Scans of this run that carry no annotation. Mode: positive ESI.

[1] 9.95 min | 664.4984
strong (>30%): 523.4715 524.4738
medium (5-30%): 207.2123 259.1727 268.2653 299.2601 521.4542 525.4731
weak (<5%): 109.1026 225.2247 495.2693

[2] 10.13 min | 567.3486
strong (>30%): 363.2713
medium (5-30%): 157.1064 219.1793 251.1468 307.2087 364.2744 513.3725
weak (<5%): 163.1159 231.1814 236.1245 249.1309 252.1566 282.2804 292.1851 308.2171 310.3116

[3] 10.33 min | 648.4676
strong (>30%): 507.4427 508.4434
medium (5-30%): 123.1205 509.4502

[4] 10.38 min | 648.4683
strong (>30%): 507.4420 508.4409
medium (5-30%): 280.2658 509.4487

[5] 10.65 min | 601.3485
strong (>30%): 601.3408
medium (5-30%): 599.3229
weak (<5%): 319.1469

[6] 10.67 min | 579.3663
strong (>30%): 393.1615 449.2238 450.2261 505.2852
medium (5-30%): 337.0985 371.1755 394.1641 451.2318 465.2182 506.2878
weak (<5%): 315.1223 507.2937 561.3508

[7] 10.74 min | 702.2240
strong (>30%): 223.0679 285.0142 299.0656 355.0726 356.0725 359.0309
medium (5-30%): 207.0376 224.0694 225.0489 267.0042 281.0549 282.0573 286.0131 287.0104 297.0850 300.0668 301.0629 341.0216 357.0705 360.0321 361.0313 371.1052 373.0890 429.0911 430.0901
weak (<5%): 149.0506 167.0603 226.0478 268.0048 283.0451 303.0247 342.0225 343.0148 358.0709 372.1033 431.0889

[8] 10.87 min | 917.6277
strong (>30%): 259.1728
medium (5-30%): 203.1106 260.1765 415.1762 471.2359 527.2981
weak (<5%): 261.1792 416.1803 472.2425 528.3026 563.2276

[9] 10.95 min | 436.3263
strong (>30%): 436.3229
medium (5-30%): 380.2652 433.3484
weak (<5%): 434.3589

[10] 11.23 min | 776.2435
strong (>30%): 299.0664 355.0734 356.0743 359.0335
medium (5-30%): 149.0491 167.0604 223.0681 224.0707 225.0497 267.0009 281.0534 285.0141 286.0181 287.0066 297.0850 300.0686 301.0640 341.0232 357.0731 358.0725 360.0316 371.1062 373.0911 415.0422 429.0939
weak (<5%): 268.0039 282.0543 283.0456 361.0315 372.1110 430.0931 431.0969

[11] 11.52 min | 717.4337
strong (>30%): 497.2777 498.2816
medium (5-30%): 441.2137
weak (<5%): 151.1158 193.1599 221.1586 228.1548 442.2239 499.2841 515.2939

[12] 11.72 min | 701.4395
strong (>30%): 701.4297
weak (<5%): 188.0856 244.1452 625.3914

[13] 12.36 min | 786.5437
strong (>30%): 124.0924 495.2652
medium (5-30%): 123.0980 125.0887 439.2045 496.2696 551.3270 552.3282 607.3939 608.3991 663.4512 664.4588

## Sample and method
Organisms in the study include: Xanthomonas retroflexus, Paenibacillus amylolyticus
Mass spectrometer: microTOF LC
Medium: 50% tryptic soy agar
Extract: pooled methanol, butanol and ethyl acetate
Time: 24 h
Data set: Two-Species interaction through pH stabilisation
